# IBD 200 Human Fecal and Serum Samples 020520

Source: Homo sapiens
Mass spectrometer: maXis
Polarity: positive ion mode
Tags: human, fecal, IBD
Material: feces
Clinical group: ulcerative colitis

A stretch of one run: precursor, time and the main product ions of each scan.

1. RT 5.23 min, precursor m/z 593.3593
73.029|61,73.066|98,80.054|156,87.043|79,89.060|718,90.063|61,102.068|529,124.082|428
131.070|62,133.086|999,144.077|261,146.093|281,155.100|303,166.091|331,168.108|247,177.112|644
188.103|243,199.127|125,210.116|133,221.138|362,265.167|67,437.231|70

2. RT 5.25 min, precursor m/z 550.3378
73.029|112,80.054|166,89.060|316,102.067|157,124.081|341,131.072|92,133.086|999,144.078|256
146.094|216,155.074|65,155.102|82,166.090|261,177.113|433,188.104|161,190.119|91,191.768|74
199.126|70,210.115|80,232.127|80,254.144|147,263.148|70,463.254|67

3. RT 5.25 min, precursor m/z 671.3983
87.046|98,89.060|542,102.068|350,124.080|370,133.086|999,134.090|97,144.077|203,146.094|328
155.101|203,166.090|272,168.107|110,175.094|166,177.111|568,188.104|288,191.769|88,210.120|127
219.117|99,221.140|182,223.128|100,232.128|151,235.811|102,254.139|102

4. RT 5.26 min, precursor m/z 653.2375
73.028|244,80.055|277,89.059|545,102.068|395,124.081|698,133.087|999,134.089|105,144.076|284
146.093|172,155.099|287,166.089|379,168.106|216,177.113|820,188.103|251,199.126|130,206.781|100
210.117|117,221.138|171,232.129|172,254.140|132,265.145|200,309.196|103

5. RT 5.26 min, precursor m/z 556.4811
73.029|126,80.055|181,87.045|140,89.061|393,102.068|394,117.093|166,124.081|300,133.086|999
134.090|111,144.077|225,146.095|235,155.097|103,166.086|138,175.093|168,177.112|770,188.102|161
190.120|161,210.116|284,221.138|315,379.293|216,504.319|572,505.324|117

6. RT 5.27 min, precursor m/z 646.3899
87.044|166,89.060|427,102.069|319,117.090|87,124.080|212,133.087|658,144.077|128,146.093|259
155.100|325,166.091|379,168.107|125,175.094|96,177.113|588,188.103|211,199.126|172,201.114|106
210.118|255,221.137|169,232.128|248,235.797|164,254.145|98,644.012|999

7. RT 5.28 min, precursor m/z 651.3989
87.044|169,89.060|549,102.068|509,117.091|72,124.082|279,131.072|87,133.087|999,144.078|188
146.093|173,155.099|191,166.091|208,168.109|92,177.111|492,188.103|212,199.094|88,210.116|226
221.139|90,232.130|121,243.124|107,265.167|79,349.186|71,437.226|89

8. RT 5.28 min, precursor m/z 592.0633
73.029|201,80.055|131,87.044|139,89.060|442,102.068|399,124.080|562,133.086|999,134.088|96
144.078|275,146.094|246,155.100|160,166.092|312,168.107|126,177.113|445,188.106|174,206.776|90
210.117|127,221.139|305,254.143|126,265.167|126,419.232|75,437.247|78

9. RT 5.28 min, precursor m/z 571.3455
73.029|346,80.055|125,87.044|184,89.059|878,102.069|511,124.081|516,131.070|126,133.086|999
134.090|115,144.076|122,146.096|184,166.090|357,168.108|99,175.093|112,177.112|598,210.114|160
221.138|273,232.128|92,265.148|111,265.164|118,279.821|135,569.290|145

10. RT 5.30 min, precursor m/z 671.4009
80.055|110,87.043|69,89.059|197,102.068|230,117.090|116,124.081|361,131.069|70,133.086|999
134.088|135,144.077|240,146.093|203,166.089|120,168.107|148,177.113|722,188.102|180,199.124|123
210.118|144,221.139|213,232.128|112,235.795|86,254.141|85,276.160|88

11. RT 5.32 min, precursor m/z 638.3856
73.031|76,80.056|121,87.046|153,89.060|534,102.068|298,117.091|104,124.081|351,131.070|105
133.086|999,134.091|107,144.077|267,146.095|274,155.098|91,166.090|171,177.112|544,188.104|153
191.768|81,199.125|207,210.115|176,221.140|132,232.130|223,265.146|193

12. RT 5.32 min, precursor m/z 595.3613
73.028|139,80.054|137,87.046|122,89.060|654,102.068|436,124.080|323,133.086|999,134.089|68
144.078|197,146.094|197,155.099|151,166.091|198,177.113|615,188.103|192,190.120|70,221.147|157
232.128|86,235.798|84,237.138|79,254.141|70,309.190|68,525.284|103

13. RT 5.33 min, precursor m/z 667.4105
80.056|127,87.045|129,89.060|451,102.067|278,111.073|80,124.081|399,133.086|999,144.077|405
146.095|272,155.099|127,166.091|194,168.107|133,177.112|435,188.104|133,190.121|100,199.127|80
210.116|223,221.142|112,232.128|160,248.876|86,359.187|75,622.023|101

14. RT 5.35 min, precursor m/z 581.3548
73.028|193,80.055|145,87.045|113,89.060|500,102.068|444,124.081|502,133.086|999,134.088|62
144.077|510,146.092|173,149.085|84,166.093|66,168.104|66,175.097|87,177.112|486,188.105|120
199.128|62,210.117|68,221.140|136,235.795|68,236.123|80,481.266|100

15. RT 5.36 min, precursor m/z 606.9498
80.054|139,87.046|109,89.060|707,102.067|282,117.092|96,122.066|93,124.081|435,131.073|85
133.086|999,134.090|83,144.076|329,155.098|239,166.090|380,168.107|144,175.095|98,177.112|642
188.104|273,190.117|82,210.116|113,221.140|92,279.817|154,287.150|82

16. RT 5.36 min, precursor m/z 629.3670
73.028|80,80.055|130,87.046|73,89.061|424,102.068|216,124.080|218,133.086|999,134.091|57
144.077|229,146.093|259,166.091|341,168.106|215,175.099|84,177.113|426,188.106|199,190.120|53
199.126|112,210.116|62,221.137|251,222.144|77,232.128|78,243.120|54

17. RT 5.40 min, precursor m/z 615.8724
80.055|104,87.045|86,89.060|826,102.067|235,117.091|63,124.081|303,133.086|999,134.088|84
144.076|317,146.092|148,155.099|176,166.090|79,175.086|63,177.112|363,188.101|193,190.121|96
199.128|66,210.117|225,221.139|106,232.130|249,383.325|63,525.280|123

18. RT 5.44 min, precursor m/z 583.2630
73.029|174,80.055|84,87.044|113,89.061|338,102.067|122,124.081|49,133.085|220,137.060|43
144.078|50,146.094|103,164.920|42,166.088|84,177.113|121,233.071|52,297.123|999,298.127|227
299.139|128,349.179|51,463.255|53,523.266|61,583.258|512

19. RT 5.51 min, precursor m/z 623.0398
89.059|75,102.069|44,133.087|71,291.936|41,331.956|62,351.960|60,393.972|197,413.976|117
415.975|109,455.990|183,457.989|49,475.994|193,477.988|333,478.991|67,540.006|947,541.011|124
558.015|285,623.032|999

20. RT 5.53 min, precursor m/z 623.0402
89.060|61,133.087|67,289.941|40,290.927|43,331.952|57,351.958|70,353.955|44,393.972|170
413.977|135,415.973|115,455.988|130,457.984|45,475.994|178,477.989|311,540.007|858,541.007|80
558.018|281,623.032|999

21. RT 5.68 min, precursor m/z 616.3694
73.028|140,87.044|350,89.059|660,102.070|421,124.079|296,133.087|999,134.086|154,146.097|260
155.099|204,166.089|402,168.105|159,177.111|866,188.104|324,192.097|147,210.115|180,221.138|549
232.128|343,254.141|324,276.159|230,383.332|166,532.986|211,540.011|147

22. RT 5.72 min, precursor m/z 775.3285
82.944|51,137.056|69,139.071|54,157.085|72,226.948|52,299.140|96,313.156|999,314.157|314
457.158|92,458.170|50,475.175|371,476.175|113,477.179|67,773.318|55,775.319|50

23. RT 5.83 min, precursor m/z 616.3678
89.059|784,102.068|456,124.081|999,133.085|629,144.078|283,146.092|344,168.106|197,177.111|597
188.105|156,190.112|151,193.120|270,197.070|141,210.124|222,232.130|183,254.143|156,395.214|151

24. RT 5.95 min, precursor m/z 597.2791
73.031|78,89.059|112,102.067|99,124.081|52,133.085|243,146.094|58,149.092|51,166.089|125
177.113|142,188.103|53,197.079|54,223.099|47,269.133|54,297.124|647,298.125|197,299.139|141
311.141|999,312.146|78,313.157|93,389.184|52,537.242|76,597.271|889

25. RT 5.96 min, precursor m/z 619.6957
89.060|52,133.085|41,269.939|55,274.933|43,331.953|75,351.962|86,353.958|50,373.964|46
393.971|232,413.976|139,415.974|105,455.988|158,475.992|190,477.987|372,540.007|999,541.013|101
558.017|379,559.018|44

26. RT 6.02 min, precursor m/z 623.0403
331.953|77,351.959|79,353.956|45,393.969|156,413.978|72,415.973|144,455.991|179,457.983|47
475.996|188,477.989|415,540.006|984,541.010|85,558.020|301,623.032|999

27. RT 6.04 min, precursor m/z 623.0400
289.943|47,329.959|39,331.953|77,351.958|47,393.971|134,413.974|104,415.974|123,455.988|154
475.996|183,477.991|286,540.006|805,541.010|115,558.019|233,559.021|41,623.031|999

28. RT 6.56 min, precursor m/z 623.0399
269.938|44,287.948|38,289.943|37,329.957|44,331.954|60,351.959|43,353.960|47,393.971|154
395.969|51,413.975|86,415.973|79,455.989|168,457.982|62,475.995|184,477.990|294,478.987|39
540.007|872,541.014|118,558.019|280,623.033|999

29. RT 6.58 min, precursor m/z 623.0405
269.939|38,291.938|38,311.950|36,331.954|48,351.962|49,393.969|152,413.978|130,415.974|124
455.990|156,457.985|76,475.992|163,477.992|366,540.006|812,541.010|113,558.020|259,623.032|999

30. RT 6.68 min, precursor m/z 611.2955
89.061|102,144.077|65,166.093|60,177.110|66,191.775|43,212.106|44,219.097|46,237.105|95
239.120|64,285.124|44,311.140|999,312.141|180,313.154|68,451.211|51,507.209|53,569.274|45
609.338|370,611.288|826

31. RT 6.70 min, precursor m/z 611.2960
124.082|46,237.104|40,311.139|999,312.145|220,313.155|112,314.158|57,609.342|214

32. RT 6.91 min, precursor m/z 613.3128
111.044|54,123.044|57,128.954|42,133.086|98,155.103|63,166.089|54,179.068|84,209.080|54
254.147|41,301.152|41,311.139|121,313.155|999,314.160|141,351.178|44,610.346|174,611.287|78

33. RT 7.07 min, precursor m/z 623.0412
289.946|61,290.927|46,331.959|87,351.961|51,353.956|47,393.971|211,413.981|120,415.971|115
455.987|175,457.984|62,475.994|216,477.989|405,478.992|53,540.006|999,541.008|118,558.018|324

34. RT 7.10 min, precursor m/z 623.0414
289.945|46,331.956|42,351.958|60,353.960|38,373.964|37,391.974|36,393.971|126,413.979|92
415.973|112,455.987|140,475.995|213,477.988|331,478.988|38,540.006|844,541.010|102,558.016|214
623.033|999

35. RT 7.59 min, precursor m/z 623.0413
269.938|42,290.929|40,331.956|76,351.959|52,373.966|39,393.972|97,413.978|69,415.971|83
455.991|109,475.991|125,477.988|304,478.984|35,540.007|825,541.010|113,558.016|279,623.032|999

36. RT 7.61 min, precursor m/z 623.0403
289.940|42,331.955|51,351.962|61,393.972|172,411.981|50,413.977|74,415.969|124,455.988|159
457.979|42,475.994|192,477.990|375,540.006|999,541.007|124,558.020|356

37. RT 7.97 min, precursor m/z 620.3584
289.943|58,291.938|57,331.953|48,351.960|50,393.971|167,413.979|73,415.972|118,416.958|41
455.992|101,457.977|73,475.993|165,477.992|399,478.984|64,540.007|999,541.009|114,558.017|377
559.012|44

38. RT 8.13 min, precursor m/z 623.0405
269.939|39,289.941|41,290.925|51,331.957|88,333.946|63,351.960|46,393.970|147,395.970|48
413.978|130,415.974|124,455.991|173,456.989|40,457.988|64,475.996|178,477.990|307,478.985|43
540.008|899,541.015|63,558.021|299,623.032|999

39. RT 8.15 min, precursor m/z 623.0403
290.928|42,331.953|103,393.970|116,413.977|94,415.974|104,455.985|105,456.996|38,457.991|50
475.996|121,477.987|314,540.006|800,541.010|154,558.017|248,623.032|999

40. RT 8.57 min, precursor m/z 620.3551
125.990|65,351.959|53,393.969|129,395.961|45,413.979|130,415.972|103,455.992|152,457.986|67
475.994|137,477.987|312,478.990|75,540.007|999,541.009|150,558.016|441

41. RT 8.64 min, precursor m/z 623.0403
125.993|48,269.936|46,270.004|46,289.944|45,291.941|42,311.952|46,331.954|42,333.951|42
353.962|45,393.968|187,413.975|139,415.972|117,455.990|156,457.987|53,475.991|130,477.991|346
478.990|59,540.006|992,541.007|101,558.017|283,623.033|999

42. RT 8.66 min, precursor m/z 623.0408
269.937|48,289.945|58,331.953|97,351.960|60,353.956|48,393.971|174,413.976|95,415.974|123
455.990|272,457.985|63,475.994|218,477.990|353,540.007|999,541.006|104,558.016|410

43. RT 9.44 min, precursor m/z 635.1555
158.965|41,177.094|71,179.068|68,181.082|61,195.100|41,226.949|68,236.105|40,237.115|47
349.156|40,399.246|56,545.298|42,633.149|999,633.388|49,633.463|47,635.146|449

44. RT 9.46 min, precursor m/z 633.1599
97.067|378,123.040|494,137.104|331,158.963|860,200.947|354,210.081|442,226.952|999,237.106|505
367.176|389,485.391|349,631.485|453

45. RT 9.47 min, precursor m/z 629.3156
123.042|873,137.056|663,139.071|546,158.964|999,165.053|495,184.890|881,191.034|839,195.101|479
197.078|806,223.063|546,249.108|722,252.873|638,255.121|479,271.112|512,283.108|504,295.155|638
325.122|487,331.098|730,349.173|604,569.275|512,626.332|655

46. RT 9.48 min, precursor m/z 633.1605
120.053|456,123.041|568,137.057|943,151.070|503,226.876|543,226.951|999,251.129|599,295.150|568
307.154|640,309.165|663,311.146|703,379.167|471,501.402|543,537.295|568,630.476|480,631.427|464

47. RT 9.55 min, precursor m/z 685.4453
123.042|192,153.055|68,158.965|61,179.070|63,181.084|48,193.083|50,195.101|50,209.075|64
216.920|121,226.951|137,253.104|75,271.118|65,280.892|53,293.133|56,295.116|54,311.148|53
323.152|103,341.156|48,347.798|54,404.745|48,437.217|49,685.439|999

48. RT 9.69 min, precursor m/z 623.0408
90.976|44,123.041|63,226.954|47,237.109|44,289.956|54,290.933|54,331.954|71,351.965|101
353.962|49,393.970|115,413.975|113,415.973|152,455.988|100,457.987|95,475.995|232,477.989|348
478.995|42,540.007|999,541.016|57,558.018|279,602.041|41

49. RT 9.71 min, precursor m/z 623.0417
90.978|129,123.043|79,125.992|63,137.056|53,184.887|49,289.942|56,331.953|78,333.951|57
352.940|50,393.973|174,395.966|51,413.978|100,415.970|77,416.973|53,455.987|228,457.977|82
475.995|148,477.988|459,540.005|999,541.010|120,558.014|367,559.018|51

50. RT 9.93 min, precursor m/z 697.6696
90.979|41,123.042|114,132.987|50,153.050|47,158.964|42,177.089|68,193.087|78,200.954|42
218.923|47,221.114|69,226.951|210,235.091|67,237.110|41,247.131|53,269.129|59,295.126|48
360.322|999,361.328|442,369.188|65,381.190|62,437.216|41,695.364|45

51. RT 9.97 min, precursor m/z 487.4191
82.944|425,90.976|999,123.041|716,152.079|404,158.967|744,179.070|559,195.099|637,197.082|510
209.078|716,211.101|574,216.926|567,284.812|552,485.405|595

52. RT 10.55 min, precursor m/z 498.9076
90.977|177,123.042|98,137.059|128,158.964|542,163.073|59,165.054|48,179.071|65,181.085|97
195.098|130,209.082|73,211.090|55,226.953|999,235.133|57,237.111|91,251.126|68,252.874|52
253.106|63,271.117|58,295.153|93,307.149|63,320.866|81,497.230|116

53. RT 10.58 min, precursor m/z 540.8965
123.043|104,179.067|79,181.086|126,200.953|999,205.087|74,208.890|86,218.918|88,226.951|94
227.958|79,237.108|86,293.136|103,295.151|105,309.168|74,335.191|85,336.929|190,337.927|80
353.161|85,409.223|120,411.237|80,538.250|84,539.252|193,539.298|160

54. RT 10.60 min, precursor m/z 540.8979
107.970|66,123.044|98,137.057|83,153.052|95,179.069|96,181.086|157,195.100|81,197.080|92
200.954|999,208.105|61,216.931|69,223.094|124,226.952|115,267.121|107,277.145|72,295.155|98
309.165|88,336.926|249,404.915|88,409.218|76,539.242|145,539.286|236

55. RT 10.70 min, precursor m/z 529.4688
64.979|47,90.978|246,123.041|113,132.985|45,149.057|41,158.963|269,167.068|39,177.093|39
181.081|43,193.084|41,197.081|84,200.952|109,209.075|63,226.952|96,233.107|39,237.119|43
271.116|87,339.170|45,526.287|58,527.447|104,529.463|999

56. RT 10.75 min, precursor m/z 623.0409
123.041|86,158.962|127,216.922|157,226.954|341,237.112|76,323.142|111,333.946|65,352.817|71
352.899|65,354.939|71,393.970|135,395.968|68,413.971|96,415.975|90,416.959|79,455.990|188
475.997|108,477.989|422,540.007|936,558.015|232,620.400|57,623.032|999

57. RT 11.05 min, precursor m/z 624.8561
158.964|71,216.924|61,226.950|56,477.990|43,540.003|143,558.019|67,622.030|999,623.032|190

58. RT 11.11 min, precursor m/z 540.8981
64.977|58,123.043|182,137.058|82,181.085|151,197.077|82,200.952|999,211.094|82,216.921|80
223.093|99,237.112|135,251.120|56,265.105|103,293.137|56,295.154|187,309.166|73,336.925|171
339.139|56,353.158|72,404.919|59,409.230|65,539.237|79,539.281|223

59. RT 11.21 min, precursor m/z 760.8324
83.064|66,137.057|146,158.965|260,181.085|74,195.100|66,216.923|272,218.919|83,226.952|999
230.995|61,233.120|70,249.113|64,251.127|65,284.910|133,285.009|65,294.937|98,323.184|64
349.193|65,352.899|281,354.897|102,362.935|126,420.885|175,422.883|95

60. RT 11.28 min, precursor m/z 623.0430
90.978|202,137.057|94,158.965|266,200.955|105,209.079|122,216.923|390,218.924|91,226.952|387
293.139|82,325.160|78,351.955|133,353.951|96,393.969|131,413.977|136,415.972|83,475.993|119
477.988|399,540.008|999,541.005|97,558.020|150,621.340|90,621.427|84

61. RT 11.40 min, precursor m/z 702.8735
90.977|111,123.045|65,137.057|97,158.961|118,160.971|42,181.083|56,200.954|72,216.924|91
226.953|999,294.940|112,298.978|48,362.928|245,363.928|50,430.916|71,641.529|52,671.394|71
672.384|64,685.410|52,699.575|67,699.625|40,700.629|48

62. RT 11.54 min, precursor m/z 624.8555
216.923|44,226.952|74,540.010|107,622.028|999,623.035|141

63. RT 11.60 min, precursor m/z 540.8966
103.013|61,123.042|241,177.096|60,179.070|64,179.106|56,200.953|999,216.925|60,218.921|72
219.101|64,221.117|73,226.950|137,237.110|129,253.107|120,256.267|66,293.134|88,294.142|62
295.151|113,323.143|82,336.928|175,538.254|100,539.242|78,539.287|222
